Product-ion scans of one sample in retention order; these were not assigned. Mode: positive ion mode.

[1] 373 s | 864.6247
 m/z (Th) Abundance
 184.0724      1272
 806.5673      9999
 864.6196      1482

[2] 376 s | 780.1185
 m/z (Th) Abundance
 146.9807       283
 184.0727      5496
 185.0758       698
 575.4996       459
 597.4833      1875
 721.4765      2110
 758.5660      6388
 759.5703      9999
 760.5737      5300
 761.5757       624

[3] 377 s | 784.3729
 m/z (Th) Abundance
 124.9994       442
 184.0728      9999
 185.0756      3974
 186.0773      1714
 782.0605       918

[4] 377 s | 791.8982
 m/z (Th) Abundance
 184.0726      5410
 185.0757       878
 186.0771       260
 758.5676       451
 759.5687       376
 782.5665      8573
 783.5706      9999
 784.5720      4851

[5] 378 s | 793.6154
 m/z (Th) Abundance
 184.0724      3845
 185.0755       239
 621.4818       281
 622.4842        85
 624.5062       121
 745.4731       248
 758.5732       203
 759.5674       159
 782.5644      3427
 783.5714      2368
 784.5710       538
 785.5703       106
 791.5704        78
 793.6053      9999

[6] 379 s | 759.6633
 m/z (Th) Abundance
  86.0976       320
 124.9997       795
 184.0725      9999
 184.8503       259
 184.8627       393
 184.9594       678
 185.0748      3141
 496.3374       254
 497.3420       333
 576.5044       206
 757.1411      1660

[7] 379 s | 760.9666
 m/z (Th) Abundance
 124.9993       336
 184.0730      9999
 185.0760      3218
 186.0774      1252
 758.1365       329

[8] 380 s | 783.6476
 m/z (Th) Abundance
  86.0974       296
 124.9995       694
 184.0724      9999
 184.8502       267
 184.8629       249
 184.9596       564
 185.0749      3313
 496.3375       207
 497.3405       253
 781.0621      1642

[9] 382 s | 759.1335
 m/z (Th) Abundance
  86.0976       478
 124.9998      1049
 184.0729      9999
 184.8504       279
 184.8641       336
 184.9598       632
 185.0749      2351
 496.3384       304
 497.3401       219
 756.1368       364
 757.1391      1083

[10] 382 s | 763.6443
 m/z (Th) Abundance
 184.0719      9999
 185.0751      4854
 186.0762      5408
 187.0791      1951
 498.3320       390
 579.5308      3838
 600.5569       664
 601.5612       514
 623.5011      3892
 759.5621       878
 761.5778      3976

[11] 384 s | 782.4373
 m/z (Th) Abundance
  86.0975       203
 124.9999       447
 184.0734      9999
 184.9608       502
 185.0681       240
 496.3397       342
 761.5756       258
 780.0637      1294

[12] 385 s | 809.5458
 m/z (Th) Abundance
  86.0974       203
 124.9997       533
 184.0730      9999
 184.9604       465
 185.0756      2642
 523.3575       208
 806.9952      1383

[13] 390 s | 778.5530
 m/z (Th) Abundance
 184.0725      2352
 579.5309      2907
 637.5146       506
 746.5672      9999
 758.5671       665

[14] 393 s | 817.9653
 m/z (Th) Abundance
 184.0724      6078
 185.0760       464
 623.4977       529
 747.4863       565
 759.5684      1442
 784.5817      1382
 785.5876       699
 805.6145       369
 806.5656      9330
 808.5812      8388
 809.5848      9999
 810.5900      3913
 811.5938       431

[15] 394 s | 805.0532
 m/z (Th) Abundance
 184.0732      5483
 784.5833      5092
 785.5879      1380
 796.5845      9999

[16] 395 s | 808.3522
 m/z (Th) Abundance
  86.0976       288
 124.9996       682
 184.0728      9999
 184.8503       288
 184.8634       444
 184.9595       744
 185.0723      1079
 185.1682       430
 496.3382       456
 552.3404       277
 625.5161       230
 790.6276       204
 805.9946      2391

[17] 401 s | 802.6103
 m/z (Th) Abundance
 184.0727      2932
 185.0755       766
 186.0774       346
 264.2678       754
 604.5433       403
 622.5533      1185
 640.5647       207
 736.5714      9999
 744.5863       233
 784.6075      2329
 802.6090      2868

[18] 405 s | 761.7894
 m/z (Th) Abundance
  86.0973       328
 124.9994       847
 184.0722      9999
 184.8500       266
 184.8629       416
 184.9590       694
 185.0744      3278
 496.3370       263
 497.3394       358
 578.5185       228
 759.1473      1791

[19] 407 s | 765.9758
 m/z (Th) Abundance
 184.0723      9999
 185.0756      4119
 186.0765      3918
 187.0788      1014
 577.5167       442
 579.5325      3484
 580.5353       742
 581.5399       397
 625.5162      3985
 625.5488       332
 744.5803      1259
 763.5919      3372

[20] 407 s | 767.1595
 m/z (Th) Abundance
 184.0728      6485
 185.0779       880
 186.0757       561
 187.0781       306
 526.3256       421
 578.5245       422
 579.5359       808
 580.5305       515
 581.5416      1020
 625.5161      4602
 626.5226      3258
 763.6052       276
 764.5959      9999
 765.5969      8273

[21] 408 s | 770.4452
 m/z (Th) Abundance
 184.0727      9999
 185.0756      1045
 186.0783       368
 625.5171       373
 626.5175       823
 760.5833      3683
 761.5861      7483
 762.5912      4935
 763.5948       879
 764.5961       555
 765.6118       333
 766.5771      1382
 767.5784      2680
 768.1315       227

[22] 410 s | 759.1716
 m/z (Th) Abundance
 184.0728      9999
 185.0756       995
 445.3657       415

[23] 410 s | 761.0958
 m/z (Th) Abundance
  86.0975       380
 124.9995       877
 184.0724      9999
 184.8507       252
 184.8634       223
 184.9596       531
 185.0746      1814
 496.3381       247
 758.1453       442
 759.1497       730
 759.5681       232

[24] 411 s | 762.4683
 m/z (Th) Abundance
 124.9996       269
 184.0733      9999
 185.0762      3414
 186.0777      1278
 760.1456       612

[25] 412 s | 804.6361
 m/z (Th) Abundance
 184.0725      3305
 185.0749       982
 186.0763       334
 264.2672       354
 624.5687       531
 786.6203      1133
 788.6033      9999
 804.6315       776

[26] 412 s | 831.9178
 m/z (Th) Abundance
 184.0721      5595
 185.0763       344
 627.5260       249
 649.5125      2273
 773.5056      2478
 786.5889       229
 810.5956      9999
 811.5975      7572
 812.6022      2968
 813.6010       823
 820.6165      6518

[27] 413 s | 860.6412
 m/z (Th) Abundance
 184.0721      5164
 185.0750       274
 836.6003       265
 837.6082      9999

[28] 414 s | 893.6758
 m/z (Th) Abundance
 184.0720      1521
 810.5958      2954
 837.6098       874
 860.6115      9999

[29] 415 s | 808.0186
 m/z (Th) Abundance
 124.9989       352
 184.0722      9999
 185.0741       288
 524.3649       292
 603.5314       277
 625.5104       495
 749.5018       621
 786.5946      8139
 787.5984      4238
 788.6011      1471

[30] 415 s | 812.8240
 m/z (Th) Abundance
 124.9989       445
 184.0719      9999
 185.0748      4127
 186.0766      1982
 809.9969      1186

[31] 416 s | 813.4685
 m/z (Th) Abundance
 184.0723      9999
 185.0753      3460
 186.0766      2087
 810.9930       631

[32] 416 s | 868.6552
 m/z (Th) Abundance
 184.0725      3188
 185.0760       878
 186.0768       577
 810.5947      5854
 812.6032       363
 813.6064      9999
 868.6460      1164

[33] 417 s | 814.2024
 m/z (Th) Abundance
 124.9994       319
 184.0729      9999
 185.0759      3394
 186.0773      2637
 187.0804       432
 299.0608       477
 536.1643       545
 812.0064       356

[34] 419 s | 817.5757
 m/z (Th) Abundance
 184.0726       696
 185.0763       253
 186.0766       285
 502.3265       799
 506.3601      1305
 526.3294       901
 603.5387       389
 634.5464       239
 786.5989       430
 810.6058       382
 813.6083       235
 814.6096       695
 815.6166      9999

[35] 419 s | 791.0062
 m/z (Th) Abundance
 124.9983       300
 184.0721      9999
 185.0754      4370
 186.0769      4405
 187.0798      1290
 610.5814       675
 628.5850       878
 629.5946       363
 788.0717       394

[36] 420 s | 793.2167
 m/z (Th) Abundance
 184.0726      1694
 185.0759       462
 186.0779       477
 651.5323      1161
 652.5352      5410
 790.6108      9999
 791.6140      1506

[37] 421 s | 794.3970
 m/z (Th) Abundance
 184.0727      9999
 651.5320       291
 652.5350      1125
 653.5453      2724
 760.5825       810
 761.5928       284
 786.5971      7323
 792.0673       313

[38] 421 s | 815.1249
 m/z (Th) Abundance
 124.9993       237
 184.0726      7855
 185.0761      1941
 186.0770      1667
 187.0813       385
 653.5473       635
 760.5842       322
 786.6000      3424
 794.6024      9999
 810.5966       750
 811.6020       205

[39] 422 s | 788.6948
 m/z (Th) Abundance
 124.9995       336
 184.0729      9999
 185.0758      4230
 186.0773      1733
 579.5334       295
 786.0787       962

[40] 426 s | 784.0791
 m/z (Th) Abundance
 184.0726      9804
 185.0753       589
 341.3033      1053
 627.5326      9999
 768.5506      5829
 782.0630       256
 782.5635       225

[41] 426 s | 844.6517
 m/z (Th) Abundance
 184.0728      1842
 783.5723       323
 784.5811      3066
 786.5996      9999
 844.6480      2639

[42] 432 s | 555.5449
 m/z (Th) Abundance
 252.2685       243
 253.2727       337
 254.2720       313
 264.2659      1367
 265.2708      3540
 266.2731      2871
 267.2784       897
 282.2784       251
 283.2824       529
 284.2843       455
 519.5207       535
 535.5223       682
 537.5325      9999
 555.5436      1369

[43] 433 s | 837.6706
 m/z (Th) Abundance
 124.9996       419
 184.0731      9999
 185.0757      2325
 834.9352      1217

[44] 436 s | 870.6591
 m/z (Th) Abundance
 184.0725      2766
 762.5986      2241
 812.6131      9999
 820.6187      9350
 870.6628      2583

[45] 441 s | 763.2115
 m/z (Th) Abundance
 124.9999       361
 184.0734      9999
 185.0761      2050
 579.5323       434
 761.1567       642

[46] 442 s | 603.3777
 m/z (Th) Abundance
 143.0155      3078
 161.0298       357
 329.2156      4751
 347.2217       632
 515.4100      9999
 532.4373      2243

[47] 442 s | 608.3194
 m/z (Th) Abundance
 223.0506       770
 224.0540       681
 225.0569       407
 271.2037       450
 272.2083       568
 273.2112       464
 279.1138      1482
 280.1173      1949
 281.1202      1452
 335.1779       526
 336.1814       977
 337.1818       717
 495.2000       430
 608.3234      9999

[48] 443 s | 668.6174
 m/z (Th) Abundance
 261.2198        80
 263.2363        95
 281.1196        87
 283.2617      1255
 311.2935      1401
 335.2570        64
 337.2729      1648
 339.2833        91
 599.5009      1857
 607.3215       897
 608.3234      1267
 617.5136      1224
 634.5369      1169
 668.6156      9999

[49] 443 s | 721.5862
 m/z (Th) Abundance
 579.5334      1060
 580.5359      9999
 668.6164       297

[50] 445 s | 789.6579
 m/z (Th) Abundance
  86.0974       233
 124.9996       583
 184.0727      9999
 184.8502       220
 184.9601       558
 185.0753      3179
 525.3727       267
 787.0897      1628

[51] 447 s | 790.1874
 m/z (Th) Abundance
 124.9994       332
 184.0729      9999
 185.0758      2648
 186.0772       674
 788.0842       453

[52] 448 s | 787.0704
 m/z (Th) Abundance
 184.0729      9999
 185.0760       672
 762.5966       220
 784.5797       252

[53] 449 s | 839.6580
 m/z (Th) Abundance
 184.0730      9999
 185.0755      1498
 791.6234      9116
 836.9378       457

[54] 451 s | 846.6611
 m/z (Th) Abundance
 184.0729      2026
 788.6149      9999
 814.6292      3257
 846.6637      2534

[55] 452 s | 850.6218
 m/z (Th) Abundance
 184.0721      2268
 763.6009       183
 788.6143      7001
 846.6625      1235
 850.6290      9999

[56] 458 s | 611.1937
 m/z (Th) Abundance
 239.0952       572
 311.2578       815
 313.2730      3569
 314.2771      2481
 337.2734      2807
 338.2774      2624
 339.2901       775
 340.2940       848
 355.0690      1692
 356.0700      2484
 575.5013      1398
 576.5051      8520
 594.5173       868
 611.1846      9999

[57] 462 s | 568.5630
 m/z (Th) Abundance
 149.0238      9999
 181.0507      1918
 191.0757      1095
 209.0824      1603
 266.2858      1034
 279.1559      1455
 279.1734      1191
 369.3536       913
 383.3566      1241
 391.2847      9330
 449.3437      4628
 550.5500      2788
 550.5629       743
 568.5689      6987

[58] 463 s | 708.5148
 m/z (Th) Abundance
 439.1986       339
 495.2650      1443
 551.3243      1832
 601.5183       344
 607.3865      2751
 609.3905       233
 660.5494       235
 663.4505      6635
 665.4600       654
 665.5056      1193
 665.5894       384
 667.2354       298
 685.4313      5229
 708.5096      9999

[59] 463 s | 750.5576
 m/z (Th) Abundance
  88.1130      1446
 383.1372       126
 439.1974       265
 495.2655      1760
 551.3252      2037
 553.3362       118
 607.3891      2502
 663.4489      4482
 665.4445       155
 665.5123       516
 667.2397       341
 685.4294      1389
 708.5059      5644
 750.5557      9999

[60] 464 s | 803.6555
 m/z (Th) Abundance
 184.0724      9153
 185.0745       833
 250.2524       943
 413.2636      1580
 598.5932       669
 607.3886       707
 616.6007      1531
 623.6155       934
 641.6232      1793
 663.4541      1749
 708.5046      1853
 750.5543      8469
 778.6522      3594
 796.6182      9999

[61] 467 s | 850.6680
 m/z (Th) Abundance
 184.0731      2514
 652.5982       312
 776.5888       440
 813.6818       923
 814.6850       312
 824.6450      9169
 835.6644      1357
 836.6678       447
 850.6591      9999

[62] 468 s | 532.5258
 m/z (Th) Abundance
  89.0644       891
 115.0219       368
 133.0850       297
 143.0170      2420
 151.0952      5663
 301.1382      1639
 329.2143      3940
 383.3299      8046
 413.2643      9999
 515.4125      4860
 532.5290      6767

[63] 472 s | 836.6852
 m/z (Th) Abundance
 184.0726      1869
 652.5985      3694
 653.6016      5106
 776.5903      5433
 777.5941      9999

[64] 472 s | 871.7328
 m/z (Th) Abundance
 184.0728      2148
 652.6039       229
 653.6020      1650
 776.5896       294
 777.5947      2566
 812.5681       201
 813.6818      9999
 835.6654       235
 836.6664      9882
 871.7386      1214

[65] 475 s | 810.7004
 m/z (Th) Abundance
 184.0733      1903
 264.2689      2501
 282.2790       238
 612.6067      1235
 614.6216       224
 630.6178      4417
 648.6279       536
 751.5789       312
 790.6307       503
 792.6702      9999

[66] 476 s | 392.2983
 m/z (Th) Abundance
 149.0227      9999
 150.0261      1826
 167.0330      1312
 279.1575       522
 280.1618       230

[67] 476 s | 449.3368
 m/z (Th) Abundance
  59.0613      3632
 149.0232      9999
 150.0264      4130
 150.8695       292
 167.0325      1863
 168.0378       401
 191.0673       329
 209.0774       310
 279.1572       864
 280.1601       876
 391.2866      2085
 392.2888      2776
 419.2257       390
 449.3394      1968

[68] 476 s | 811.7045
 m/z (Th) Abundance
 184.0727      1804
 264.2683      3110
 265.2711       905
 586.5894       633
 604.6005      1977
 613.6091       999
 630.6161       600
 631.6204      4067
 643.5926       430
 649.6288       532
 766.6544      4282
 784.5819      1323
 784.6625      1235
 793.6739      9999

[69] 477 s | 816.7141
 m/z (Th) Abundance
 184.0736      9999
 185.0760       358
 186.0771       206
 636.6281       322
 654.6411       844
 758.5709       266
 795.6757       448
 813.6152       394
 813.6843      8659

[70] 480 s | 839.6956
 m/z (Th) Abundance
 184.0722      2269
 634.5833       187
 649.5170       310
 656.5641       598
 656.6056       214
 773.5073       278
 780.5610      1208
 780.6129       290
 832.5824      1099
 832.6616      8208
 833.1611       169
 839.6891      9999

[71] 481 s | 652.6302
 m/z (Th) Abundance
  59.0622      3454
 163.1086       252
 165.0922      1243
 191.1081       520
 205.1139       231
 264.2654       612
 282.2772       451
 429.2444      2524
 429.3703      7050
 429.4355       334
 594.5765       262
 634.5998      2436
 634.6223       948
 652.6306      9999

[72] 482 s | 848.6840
 m/z (Th) Abundance
 184.0727      2310
 641.6014       396
 686.6547       291
 765.5950       637
 789.5676       470
 790.6295      3931
 824.6533      9999

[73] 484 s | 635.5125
 m/z (Th) Abundance
  59.0618       514
 313.2754      1401
 339.2899      1462
 515.4233       233
 558.1679       381
 577.5183      5312
 612.5542      1518
 617.1811      1113
 617.4514       396
 617.5115      9999
 617.5719       817
 618.5345       283
 635.5120      2236

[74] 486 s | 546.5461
 m/z (Th) Abundance
  89.0612       305
 133.0858       529
 151.0953      3264
 213.1684       228
 333.2964       228
 347.3156       378
 383.3290      9999
 546.5440      4089

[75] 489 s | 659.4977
 m/z (Th) Abundance
 149.0216      9999
 167.0337      1224
 191.0705       308
 191.0881       308
 209.0777      1450
 279.1631      1091
 391.2822      4787
 430.3712       693
 488.5031      1970
 659.4962      8608

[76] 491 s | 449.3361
 m/z (Th) Abundance
  59.0630      9999
 102.1286       340
 149.0227      3737
 167.0332      1317
 391.2824      4069
 391.3123      1531
 436.3044       281
 436.3412      4838
 449.3362      4289

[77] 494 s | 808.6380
 m/z (Th) Abundance
 184.0723      4860
 264.2689       523
 389.3039      4558
 420.3224      2446
 553.4569      9999
 597.4839       657
 603.5349       388
 625.5147      1818
 667.5997      7218
 721.4766       722
 749.5043      2281
 780.5523      4488
 780.6104       473
 780.6647      2426

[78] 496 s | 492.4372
 m/z (Th) Abundance
  60.0834       924
 102.1274      9999
 149.0604      1550
 167.0723       701
 195.0203      1557
 279.0887       983
 279.2172       724
 419.2347       666
 419.3495      2885
 419.3727       666
 475.2975      2363
 475.4068      2127
 478.3896      7416
 478.4690       711

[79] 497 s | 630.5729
 m/z (Th) Abundance
 100.1122       625
 236.2371       258
 250.2533       756
 264.2669       817
 320.3289       254
 383.3690       328
 384.3170       269
 569.4333      3091
 572.5703       280
 590.5872      3894
 608.5125       376
 608.5796       501
 608.6022       388
 630.5788      9999

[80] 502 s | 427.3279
 m/z (Th) Abundance
 149.0230      9999
 150.0255      2905
 151.0267      2467
 167.0327      1262
 167.0508      1846
 209.0722       217
 264.2699       977
 279.1584      1238
 281.1575      1512
 391.2826      8813
 393.2400      1192
 393.2865      3576

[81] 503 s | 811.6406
 m/z (Th) Abundance
 184.0728      9999
 185.0763       722
 337.2739       201
 627.5272       433
 645.6090       306
 669.6162      2926
 670.6212      2014
 751.5253       359
 752.5317       207
 786.5994      4629
 793.6624       335
 794.6812       347
 808.0001       203

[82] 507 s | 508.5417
 m/z (Th) Abundance
  57.0706       348
 165.0898      1820
 191.1072       359
 219.1328       469
 284.2944       389
 338.2328       318
 383.3333      4965
 401.3430       577
 411.3617       351
 429.2371      1493
 429.3213       358
 429.3705      6723
 429.4090       358
 508.5437      9999

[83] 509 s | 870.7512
 m/z (Th) Abundance
 184.0727      1216
 252.2682       257
 264.2687      2697
 282.2778       244
 614.6255      1380
 616.6390       308
 632.6327      4570
 650.6381       360
 671.6320      1321
 794.6890      9628
 811.5728       321
 812.6125      9999
 812.6927      3711
 870.7501      3193

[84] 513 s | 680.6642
 m/z (Th) Abundance
  59.0624       267
 495.2636       238
 551.3295       231
 607.3950       288
 663.4531      1056
 670.6103      9999
 680.6658      1431

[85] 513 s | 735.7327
 m/z (Th) Abundance
  88.1128      2154
 184.0726      1198
 264.2699       496
 369.3489       700
 495.2644      1330
 551.3265      1691
 607.3907      1950
 630.6124      1149
 648.6294       674
 663.4537      4987
 670.6108      9999
 680.5793       791
 680.6636      5405
 735.7357      6508

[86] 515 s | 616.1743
 m/z (Th) Abundance
 149.0223      5947
 167.0335      2207
 191.0749      1457
 209.0775       762
 264.2738      1908
 279.1580      2129
 391.2849      5663
 516.5211      3252
 534.3336       812
 534.4356       813
 534.5264      9999
 557.1642       622
 581.5703       848
 599.3796       861

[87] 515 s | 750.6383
 m/z (Th) Abundance
 359.2189      1388
 369.3514       868
 722.6067       459
 727.5621      9999
 750.6387      2087

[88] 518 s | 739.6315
 m/z (Th) Abundance
  59.0617       793
 184.0717       234
 282.2763       270
 335.2189       932
 359.2200       360
 369.3508      1637
 413.2623       676
 687.5568       207
 698.5742       317
 698.6041       920
 703.5621      9999
 739.6323      5781

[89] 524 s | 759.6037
 m/z (Th) Abundance
  59.0625       623
 184.0724      9999
 185.0754      1429
 299.0607       309
 658.6094       717
 672.6248      6340

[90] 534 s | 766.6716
 m/z (Th) Abundance
  88.1122      1009
 184.0743       512
 357.1998       586
 383.3672       638
 384.3724       740
 632.6295      1041
 720.5175       375
 725.5492      9999
 737.4402       470
 737.5492      1355
 737.5753       653
 737.6172      7289
 737.7471      3547
 766.6633      4990

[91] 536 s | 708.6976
 m/z (Th) Abundance
  59.0624      1338
 632.6356       298
 672.5396       314
 672.6259      9999
 708.6968      8222

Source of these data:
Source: Mus musculus
Treatment: maternal control diet plus BPA
Material: plasma
Time: 10 months
Title: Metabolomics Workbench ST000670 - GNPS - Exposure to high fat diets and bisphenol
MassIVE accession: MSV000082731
